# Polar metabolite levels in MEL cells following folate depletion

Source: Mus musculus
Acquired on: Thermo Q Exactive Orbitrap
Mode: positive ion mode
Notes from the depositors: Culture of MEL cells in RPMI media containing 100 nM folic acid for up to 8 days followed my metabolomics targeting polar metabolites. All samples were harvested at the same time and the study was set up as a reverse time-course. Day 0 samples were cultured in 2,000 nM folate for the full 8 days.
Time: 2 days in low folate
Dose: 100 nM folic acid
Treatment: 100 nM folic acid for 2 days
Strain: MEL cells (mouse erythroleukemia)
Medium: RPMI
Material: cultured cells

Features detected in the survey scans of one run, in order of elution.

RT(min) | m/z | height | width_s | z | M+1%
7.09 | 206.992 | 6.6e4 | 20 | - | -
7.13 | 142.035 | 3.8e5 | 34 | - | -
7.13 | 166.051 | 2.1e5 | 33 | - | -
7.13 | 257.074 | 1.9e5 | 17 | - | -
7.13 | 186.196 | 1.7e5 | 76 | - | -
7.13 | 147.169 | 1.3e5 | 24 | - | -
7.13 | 204.995 | 1.1e5 | 23 | - | -
7.13 | 246.074 | 8.9e4 | 20 | - | -
7.13 | 241.079 | 8.8e4 | 13 | - | -
7.13 | 158.012 | 8.4e4 | 33 | - | -
7.13 | 272.138 | 7.4e4 | 14 | - | -
7.13 | 144.032 | 7.3e4 | 25 | - | -
7.15 | 315.172 | 6.2e4 | 10 | - | -
7.17 | 89.107 | 3.8e5 | 125 | - | -
7.17 | 214.032 | 2.4e5 | 50 | - | -
7.17 | 232.043 | 2.3e5 | 37 | - | -
7.17 | 307.122 | 2.1e5 | 10 | 1 | 12
7.17 | 371.192 | 2.1e5 | 7 | 1 | 13
7.17 | 273.048 | 1.6e5 | 13 | - | -
7.17 | 131.118 | 1.4e5 | 150 | - | -
7.17 | 358.980 | 1.3e5 | 72 | - | -
7.17 | 253.129 | 1.1e5 | 8 | - | -
7.17 | 245.233 | 1.0e5 | 22 | - | -
7.17 | 129.139 | 9.8e4 | 39 | - | -
7.17 | 281.076 | 8.9e4 | 12 | - | -
7.17 | 141.066 | 8.7e4 | 9 | - | -
7.17 | 206.077 | 8.5e4 | 29 | - | -
7.17 | 191.066 | 7.5e4 | 59 | - | -
7.17 | 253.067 | 7.0e4 | 8 | - | -
7.17 | 324.129 | 6.4e4 | 9 | - | -
7.17 | 274.106 | 6.2e4 | 25 | - | -
7.21 | 250.139 | 8.1e5 | 6 | - | -
7.21 | 70.065 | 7.4e5 | 9 | - | -
7.21 | 248.113 | 5.9e5 | 11 | - | -
7.21 | 397.181 | 5.8e5 | 7 | 1 | 20
7.21 | 227.064 | 5.7e5 | 9 | - | -
7.21 | 374.106 | 5.3e5 | 7 | 1 | 16
7.21 | 188.055 | 5.2e5 | 9 | - | -
7.21 | 234.145 | 4.3e5 | 7 | - | -
7.21 | 261.144 | 3.8e5 | 8 | - | -
7.21 | 327.166 | 3.5e5 | 7 | - | -
7.21 | 148.060 | 2.9e5 | 11 | - | -
7.21 | 346.054 | 2.1e5 | 8 | - | -
7.21 | 87.092 | 2.0e5 | 321 | - | -
7.21 | 84.044 | 1.9e5 | 9 | - | -
7.21 | 230.186 | 1.9e5 | 11 | - | -
7.21 | 367.197 | 1.6e5 | 8 | - | -
7.21 | 341.182 | 1.4e5 | 7 | - | -
7.21 | 314.123 | 1.4e5 | 7 | - | -
7.21 | 284.074 | 1.2e5 | 7 | - | -
7.21 | 364.125 | 1.2e5 | 8 | - | -
7.21 | 288.203 | 1.2e5 | 13 | - | -
7.21 | 170.081 | 1.2e5 | 11 | - | -
7.21 | 219.080 | 1.1e5 | 9 | - | -
7.21 | 310.059 | 9.5e4 | 9 | - | -
7.21 | 230.102 | 9.1e4 | 9 | - | -
7.21 | 345.177 | 8.8e4 | 6 | - | -
7.21 | 429.198 | 7.9e4 | 7 | - | -
7.21 | 312.120 | 7.7e4 | 9 | - | -
7.21 | 474.256 | 7.0e4 | 6 | - | -
7.21 | 475.215 | 6.1e4 | 5 | - | -
7.21 | 274.140 | 5.9e4 | 7 | - | -
7.23 | 334.113 | 6.6e5 | 7 | 1 | 11
7.23 | 316.102 | 4.4e5 | 7 | 1 | 23
7.23 | 307.150 | 2.7e5 | 8 | - | -
7.23 | 357.177 | 2.2e5 | 7 | - | -
7.23 | 390.079 | 1.1e5 | 8 | - | -
7.23 | 396.087 | 8.9e4 | 9 | - | -
7.25 | 311.087 | 5.6e5 | 7 | 1 | 13
7.25 | 320.145 | 4.1e5 | 5 | - | -
7.25 | 176.038 | 3.1e5 | 9 | - | -
7.25 | 467.187 | 3.1e5 | 5 | 1 | 13
7.25 | 157.061 | 2.2e5 | 11 | - | -
7.25 | 304.150 | 2.2e5 | 5 | - | -
7.25 | 148.097 | 1.9e5 | 14 | - | -
7.25 | 170.093 | 1.7e5 | 9 | - | -
7.25 | 209.077 | 1.6e5 | 33 | - | -
7.25 | 377.155 | 1.4e5 | 6 | - | -
7.25 | 191.103 | 1.4e5 | 11 | - | -
7.25 | 160.153 | 1.1e5 | 101 | - | -
7.25 | 246.133 | 8.9e4 | 19 | - | -
7.25 | 364.087 | 7.7e4 | 7 | - | -
7.25 | 331.161 | 6.7e4 | 6 | - | -
7.25 | 356.217 | 6.2e4 | 7 | - | -
7.27 | 282.083 | 2.1e5 | 9 | - | -
7.29 | 146.980 | 4.3e5 | 113 | - | -
7.29 | 123.097 | 3.9e5 | 11 | - | -
7.29 | 144.138 | 2.3e5 | 16 | - | -
7.29 | 146.081 | 1.5e5 | 14 | - | -
7.29 | 392.118 | 1.4e5 | 8 | - | -
7.29 | 442.243 | 9.7e4 | 8 | - | -
7.29 | 339.180 | 7.2e4 | 43 | - | -
7.29 | 279.092 | 6.4e4 | 9 | - | -
7.29 | 314.147 | 6.4e4 | 7 | - | -
7.29 | 281.136 | 6.0e4 | 5 | - | -
7.29 | 297.169 | 6.0e4 | 5 | - | -
7.32 | 116.104 | 8.0e5 | 7 | - | -
7.32 | 116.036 | 7.1e5 | 11 | - | -
7.32 | 116.112 | 5.7e5 | 7 | - | -
7.32 | 244.094 | 4.4e5 | 14 | - | -
7.32 | 158.045 | 4.0e5 | 14 | - | -
7.32 | 761.587 | 3.2e5 | 37 | - | -
7.32 | 114.111 | 2.7e5 | 39 | - | -
7.32 | 212.212 | 2.6e5 | 59 | - | -
7.32 | 98.096 | 1.4e5 | 9 | - | -
7.32 | 407.177 | 1.0e5 | 8 | - | -
7.32 | 313.175 | 9.5e4 | 11 | - | -
7.32 | 400.304 | 9.2e4 | 7 | - | -
7.32 | 258.072 | 9.0e4 | 9 | - | -
7.32 | 428.239 | 8.9e4 | 7 | - | -
7.32 | 432.280 | 8.8e4 | 7 | - | -
7.32 | 289.102 | 8.3e4 | 7 | - | -
7.32 | 355.206 | 8.0e4 | 7 | - | -
7.32 | 290.268 | 7.8e4 | 15 | - | -
7.32 | 281.113 | 7.0e4 | 11 | - | -
7.32 | 267.195 | 6.9e4 | 7 | - | -
7.32 | 286.176 | 6.7e4 | 7 | - | -
7.32 | 294.122 | 6.6e4 | 14 | - | -
7.32 | 336.326 | 6.6e4 | 7 | - | -
7.32 | 314.096 | 6.5e4 | 11 | - | -
7.32 | 421.321 | 6.4e4 | 7 | - | -
7.32 | 286.237 | 6.3e4 | 7 | - | -
7.32 | 398.229 | 6.3e4 | 5 | - | -
7.36 | 175.071 | 6.5e5 | 11 | - | -
7.36 | 116.061 | 4.1e5 | 9 | - | -
7.36 | 120.066 | 3.0e5 | 21 | - | -
7.36 | 207.627 | 2.8e5 | 11 | - | -
7.36 | 329.098 | 2.7e5 | 15 | 1 | 5
7.36 | 338.163 | 2.3e5 | 19 | 1 | 4
7.36 | 453.405 | 2.3e5 | 10 | - | -
7.36 | 506.347 | 2.3e5 | 17 | - | -
7.36 | 262.091 | 1.9e5 | 14 | - | -
7.36 | 221.017 | 1.7e5 | 11 | - | -
7.36 | 498.280 | 1.3e5 | 7 | - | -
7.36 | 380.336 | 1.2e5 | 7 | - | -
7.36 | 292.114 | 1.2e5 | 11 | - | -
7.36 | 388.254 | 1.0e5 | 7 | - | -
7.36 | 284.099 | 9.8e4 | 11 | - | -
7.36 | 308.043 | 9.0e4 | 7 | - | -
7.36 | 252.053 | 8.8e4 | 7 | - | -
7.36 | 363.097 | 8.8e4 | 7 | - | -
7.36 | 382.080 | 7.7e4 | 7 | - | -
7.36 | 297.079 | 7.6e4 | 5 | - | -
7.40 | 116.063 | 6.7e5 | 18 | - | -
7.40 | 746.604 | 3.3e5 | 14 | - | -
7.40 | 398.203 | 1.9e5 | 7 | - | -
7.40 | 389.214 | 1.4e5 | 7 | - | -
7.40 | 328.211 | 1.3e5 | 7 | - | -
7.40 | 410.186 | 1.3e5 | 7 | - | -
7.40 | 326.017 | 1.3e5 | 7 | - | -
7.40 | 260.197 | 1.2e5 | 17 | - | -
7.40 | 344.228 | 1.2e5 | 7 | - | -
7.40 | 471.106 | 1.1e5 | 7 | - | -
7.40 | 483.229 | 1.0e5 | 5 | - | -
7.40 | 269.080 | 1.0e5 | 7 | - | -
7.40 | 278.065 | 9.7e4 | 7 | - | -
7.40 | 324.216 | 9.3e4 | 7 | - | -
7.40 | 311.185 | 8.8e4 | 7 | - | -
7.40 | 466.408 | 8.6e4 | 9 | - | -
7.44 | 228.086 | 7.7e5 | 14 | - | -
7.44 | 160.034 | 4.4e5 | 14 | - | -
7.44 | 185.092 | 3.1e5 | 11 | - | -
7.44 | 501.390 | 2.7e5 | 9 | 1 | 9
7.44 | 368.166 | 2.3e5 | 9 | 1 | 12
7.44 | 290.134 | 1.7e5 | 13 | - | -
7.44 | 310.175 | 1.7e5 | 7 | - | -
7.44 | 294.129 | 1.7e5 | 7 | - | -
7.44 | 514.313 | 1.7e5 | 9 | 1 | 8
7.44 | 332.331 | 1.5e5 | 7 | - | -
7.44 | 444.160 | 1.4e5 | 7 | - | -
7.44 | 356.123 | 1.4e5 | 9 | - | -
7.44 | 384.144 | 1.3e5 | 9 | - | -
7.44 | 428.239 | 1.3e5 | 7 | - | -
7.44 | 253.103 | 1.2e5 | 7 | - | -
7.44 | 530.274 | 1.2e5 | 7 | - | -
7.44 | 444.332 | 1.1e5 | 7 | - | -
7.44 | 350.325 | 1.1e5 | 7 | - | -
7.44 | 255.008 | 1.1e5 | 7 | - | -
7.44 | 251.980 | 1.0e5 | 7 | - | -
7.44 | 441.134 | 1.0e5 | 7 | - | -
7.44 | 412.234 | 9.2e4 | 7 | - | -
7.44 | 289.273 | 8.0e4 | 9 | - | -
7.48 | 217.118 | 7.6e5 | 25 | - | -
7.48 | 220.093 | 5.5e5 | 11 | - | -
7.48 | 219.019 | 4.8e5 | 23 | - | -
7.48 | 354.202 | 4.6e5 | 21 | - | -
7.48 | 245.113 | 3.9e5 | 16 | - | -
7.48 | 234.077 | 3.0e5 | 60 | - | -
7.48 | 121.087 | 2.8e5 | 16 | - | -
7.48 | 183.149 | 2.2e5 | 14 | - | -
7.48 | 96.081 | 1.9e5 | 30 | - | -
7.48 | 359.254 | 1.5e5 | 14 | - | -
7.48 | 434.142 | 1.5e5 | 9 | - | -
7.48 | 301.116 | 1.4e5 | 7 | - | -
7.48 | 256.175 | 1.4e5 | 7 | - | -
7.48 | 257.124 | 1.3e5 | 15 | - | -
7.48 | 507.350 | 1.3e5 | 7 | - | -
7.48 | 264.106 | 1.2e5 | 9 | - | -
7.48 | 457.111 | 1.2e5 | 14 | - | -
7.48 | 448.364 | 1.1e5 | 7 | - | -
7.48 | 467.125 | 1.1e5 | 7 | - | -
7.48 | 499.207 | 1.0e5 | 7 | - | -
7.48 | 306.180 | 8.8e4 | 7 | - | -
7.48 | 444.212 | 8.6e4 | 7 | - | -
7.51 | 353.120 | 3.3e5 | 17 | - | -
7.51 | 343.259 | 3.0e5 | 17 | - | -
7.51 | 97.991 | 2.4e5 | 76 | - | -
7.51 | 158.092 | 2.2e5 | 21 | - | -
7.51 | 378.132 | 2.2e5 | 11 | - | -
7.51 | 237.148 | 2.2e5 | 11 | - | -
7.51 | 453.405 | 2.2e5 | 13 | - | -
7.51 | 454.408 | 1.3e5 | 7 | - | -
7.51 | 451.008 | 1.3e5 | 7 | - | -
7.51 | 294.122 | 1.0e5 | 11 | - | -
7.51 | 315.227 | 9.7e4 | 7 | - | -
7.51 | 280.162 | 9.6e4 | 7 | - | -
7.51 | 329.147 | 9.2e4 | 7 | - | -
7.51 | 343.174 | 9.2e4 | 7 | - | -
7.51 | 536.166 | 9.1e4 | 7 | - | -
7.55 | 307.113 | 4.0e5 | 33 | 1 | 14
7.55 | 116.060 | 3.2e5 | 7 | - | -
7.55 | 124.087 | 2.1e5 | 83 | - | -
7.55 | 438.378 | 1.7e5 | 8 | - | -
7.55 | 356.279 | 1.3e5 | 7 | - | -
7.55 | 285.200 | 1.2e5 | 7 | - | -
7.55 | 421.335 | 1.1e5 | 7 | - | -
7.55 | 287.196 | 1.1e5 | 7 | - | -
7.55 | 416.372 | 1.0e5 | 7 | - | -
7.55 | 272.138 | 7.8e4 | 7 | - | -
7.55 | 257.150 | 7.3e4 | 5 | - | -
7.55 | 290.123 | 6.0e4 | 11 | - | -
7.59 | 130.159 | 7.2e5 | 87 | - | -
7.59 | 154.044 | 4.6e5 | 220 | - | -
7.59 | 226.180 | 2.4e5 | 83 | - | -
7.59 | 87.092 | 2.1e5 | 44 | - | -
7.59 | 420.318 | 2.0e5 | 19 | - | -
7.59 | 250.051 | 1.9e5 | 8 | - | -
7.59 | 139.050 | 1.8e5 | 71 | - | -
7.59 | 708.512 | 1.7e5 | 65 | - | -
7.59 | 428.275 | 1.7e5 | 63 | - | -
7.59 | 185.184 | 1.3e5 | 58 | - | -
7.59 | 304.150 | 9.8e4 | 11 | - | -
7.59 | 286.212 | 9.6e4 | 7 | - | -
7.59 | 384.187 | 9.4e4 | 8 | - | -
7.59 | 311.149 | 8.3e4 | 62 | - | -
7.59 | 344.227 | 8.2e4 | 9 | - | -
7.59 | 406.181 | 7.1e4 | 7 | - | -
7.59 | 380.337 | 7.0e4 | 11 | - | -
7.59 | 439.101 | 6.6e4 | 11 | 1 | 22
7.59 | 409.269 | 6.4e4 | 14 | - | -
7.59 | 311.185 | 6.3e4 | 7 | - | -
7.59 | 257.185 | 6.2e4 | 7 | - | -
7.59 | 283.190 | 6.0e4 | 7 | - | -
7.63 | 267.155 | 7.5e5 | 36 | - | -
7.63 | 229.154 | 7.0e5 | 18 | - | -
7.63 | 119.049 | 6.3e5 | 14 | - | -
7.63 | 215.175 | 6.2e5 | 14 | - | -
7.63 | 404.148 | 3.0e5 | 14 | 1 | 24
7.63 | 130.068 | 2.6e5 | 14 | - | -
7.63 | 263.076 | 2.6e5 | 22 | - | -
7.63 | 436.342 | 2.4e5 | 67 | - | -
7.63 | 226.045 | 2.3e5 | 14 | - | -
7.63 | 144.066 | 2.2e5 | 41 | - | -
7.63 | 385.219 | 1.9e5 | 11 | - | -
7.63 | 358.980 | 1.6e5 | 54 | - | -
7.63 | 205.090 | 1.6e5 | 37 | - | -
7.63 | 186.196 | 1.5e5 | 65 | - | -
7.63 | 82.014 | 1.4e5 | 76 | - | -
7.63 | 187.108 | 1.4e5 | 11 | - | -
7.63 | 255.008 | 1.2e5 | 14 | - | -
7.63 | 288.203 | 1.2e5 | 18 | - | -
7.63 | 787.602 | 1.2e5 | 25 | - | -
7.63 | 286.117 | 1.1e5 | 30 | - | -
7.63 | 468.389 | 1.0e5 | 7 | - | -
7.63 | 733.555 | 1.0e5 | 14 | - | -
7.63 | 444.140 | 1.0e5 | 14 | - | -
7.63 | 231.170 | 9.1e4 | 11 | - | -
7.63 | 356.243 | 8.1e4 | 43 | - | -
7.63 | 339.179 | 7.5e4 | 9 | - | -
7.63 | 279.046 | 7.0e4 | 7 | - | -
7.63 | 447.346 | 6.9e4 | 7 | - | -
7.63 | 455.170 | 6.5e4 | 7 | - | -
7.63 | 308.043 | 5.9e4 | 9 | - | -
7.65 | 422.159 | 4.4e5 | 30 | 1 | 18
7.65 | 343.234 | 4.2e5 | 15 | 1 | 14
7.67 | 147.044 | 6.1e5 | 16 | - | -
7.67 | 204.063 | 2.4e5 | 11 | - | -
7.67 | 156.074 | 1.8e5 | 14 | - | -
7.67 | 377.112 | 1.8e5 | 9 | 1 | 4
7.67 | 142.096 | 1.2e5 | 9 | - | -
7.67 | 417.040 | 1.1e5 | 54 | - | -
7.67 | 330.263 | 1.0e5 | 64 | - | -
7.67 | 143.040 | 9.4e4 | 53 | - | -
7.67 | 147.076 | 9.0e4 | 16 | - | -
7.67 | 432.238 | 7.8e4 | 16 | - | -
7.67 | 251.981 | 6.8e4 | 28 | - | -
7.67 | 305.171 | 6.6e4 | 7 | - | -
7.67 | 286.103 | 6.5e4 | 9 | - | -
7.67 | 310.310 | 6.2e4 | 7 | - | -
7.70 | 268.085 | 4.6e5 | 16 | 1 | 13
7.70 | 182.090 | 2.7e5 | 9 | - | -
7.70 | 260.053 | 2.1e5 | 22 | - | -
7.70 | 182.074 | 1.8e5 | 9 | - | -
7.70 | 364.117 | 1.7e5 | 13 | 1 | 20
7.70 | 331.161 | 1.6e5 | 13 | - | -
7.70 | 171.075 | 1.5e5 | 11 | - | -
7.70 | 183.078 | 1.5e5 | 14 | - | -
7.70 | 144.138 | 1.4e5 | 28 | - | -
7.70 | 647.458 | 1.4e5 | 14 | - | -
7.70 | 173.081 | 1.2e5 | 11 | - | -
7.70 | 129.139 | 1.1e5 | 48 | - | -
7.70 | 403.171 | 1.1e5 | 15 | 1 | 37
7.70 | 324.216 | 1.0e5 | 59 | - | -
7.70 | 259.238 | 1.0e5 | 31 | - | -
7.70 | 435.208 | 1.0e5 | 26 | - | -
7.70 | 460.269 | 9.9e4 | 62 | 1 | 45
7.70 | 188.092 | 9.8e4 | 32 | - | -
7.70 | 116.107 | 9.5e4 | 14 | - | -
7.70 | 260.197 | 9.4e4 | 22 | - | -
7.70 | 263.123 | 8.9e4 | 13 | - | -
7.70 | 308.134 | 8.7e4 | 20 | - | -
7.70 | 121.065 | 8.2e4 | 11 | - | -
7.70 | 182.016 | 7.7e4 | 9 | - | -
7.70 | 360.977 | 7.6e4 | 51 | - | -
7.70 | 432.387 | 7.2e4 | 62 | - | -
7.70 | 261.054 | 7.0e4 | 9 | - | -
7.70 | 464.373 | 6.9e4 | 62 | - | -
7.70 | 200.128 | 6.6e4 | 51 | - | -
7.70 | 301.150 | 6.4e4 | 7 | - | -
7.70 | 269.211 | 6.2e4 | 69 | - | -
7.70 | 413.198 | 6.1e4 | 9 | - | -
7.74 | 146.081 | 2.2e5 | 18 | - | -
7.74 | 138.055 | 1.8e5 | 39 | - | -
7.74 | 189.087 | 1.1e5 | 18 | - | -
7.74 | 277.199 | 1.0e5 | 60 | - | -
7.74 | 211.200 | 8.4e4 | 51 | - | -
7.74 | 223.101 | 8.2e4 | 30 | - | -
7.74 | 227.103 | 7.8e4 | 21 | - | -
7.74 | 234.097 | 7.1e4 | 14 | - | -
7.74 | 221.113 | 6.3e4 | 14 | - | -
7.74 | 228.123 | 6.1e4 | 55 | - | -
7.76 | 358.201 | 6.5e4 | 55 | - | -
7.78 | 273.253 | 3.6e5 | 62 | - | -
7.78 | 348.140 | 2.2e5 | 15 | 1 | 16
7.78 | 200.164 | 1.9e5 | 76 | - | -
7.78 | 369.213 | 1.8e5 | 27 | - | -
7.78 | 217.191 | 1.0e5 | 58 | - | -
7.78 | 246.133 | 8.2e4 | 60 | - | -
7.78 | 142.123 | 7.3e4 | 60 | - | -
7.78 | 316.284 | 7.1e4 | 62 | - | -
7.78 | 437.345 | 6.9e4 | 53 | - | -
7.78 | 168.066 | 6.8e4 | 37 | - | -
7.78 | 184.133 | 6.7e4 | 53 | - | -
7.78 | 367.150 | 6.2e4 | 16 | - | -
7.82 | 371.128 | 1.3e5 | 18 | - | -
7.82 | 242.077 | 8.4e4 | 12 | - | -
7.82 | 237.196 | 8.0e4 | 60 | - | -
7.82 | 212.164 | 7.2e4 | 67 | - | -
7.82 | 116.126 | 6.5e4 | 25 | - | -
7.86 | 431.384 | 2.2e5 | 65 | - | -
7.86 | 235.129 | 2.1e5 | 14 | - | -
7.86 | 217.155 | 1.8e5 | 16 | - | -
7.86 | 457.191 | 8.5e4 | 29 | - | -
7.86 | 245.222 | 7.0e4 | 51 | - | -
7.86 | 148.025 | 6.3e4 | 44 | - | -
7.90 | 144.982 | 8.2e5 | 147 | - | -
7.90 | 224.059 | 2.5e5 | 18 | - | -
7.90 | 229.199 | 1.3e5 | 74 | - | -
7.90 | 261.144 | 1.3e5 | 22 | - | -
7.90 | 162.105 | 1.0e5 | 9 | - | -
7.90 | 329.005 | 8.3e4 | 76 | - | -
7.90 | 247.057 | 8.1e4 | 14 | - | -
7.90 | 131.162 | 6.6e4 | 39 | - | -
7.92 | 417.209 | 2.2e5 | 12 | 1 | 20
7.92 | 268.159 | 6.2e4 | 32 | - | -
7.93 | 405.570 | 2.2e5 | 15 | 2 | 27
7.93 | 199.180 | 1.9e5 | 83 | - | -
7.93 | 832.109 | 1.7e5 | 16 | 1 | 35
7.93 | 148.097 | 1.2e5 | 58 | - | -
7.93 | 253.129 | 1.2e5 | 13 | - | -
7.93 | 146.118 | 9.0e4 | 12 | - | -
7.93 | 158.118 | 8.1e4 | 62 | - | -
7.93 | 90.014 | 7.3e4 | 12 | - | -
7.93 | 359.204 | 6.8e4 | 22 | - | -
7.93 | 155.118 | 6.5e4 | 16 | - | -
7.93 | 274.257 | 6.1e4 | 55 | - | -
7.95 | 404.130 | 2.0e5 | 28 | - | -
7.97 | 401.114 | 2.7e5 | 24 | 1 | 15
7.97 | 416.554 | 1.5e5 | 15 | 2 | 52
7.97 | 168.138 | 1.5e5 | 65 | - | -
7.97 | 170.096 | 1.4e5 | 76 | - | -
7.97 | 257.027 | 1.3e5 | 14 | - | -
7.97 | 222.043 | 7.2e4 | 21 | - | -
7.97 | 403.182 | 6.2e4 | 9 | - | -
7.99 | 371.113 | 1.3e5 | 13 | 1 | 9
8.01 | 366.133 | 4.7e5 | 12 | 1 | 14
8.01 | 227.175 | 7.7e4 | 64 | - | -
8.01 | 199.623 | 7.7e4 | 14 | - | -
8.01 | 350.101 | 7.1e4 | 10 | - | -
8.03 | 266.069 | 7.5e5 | 14 | 1 | 10
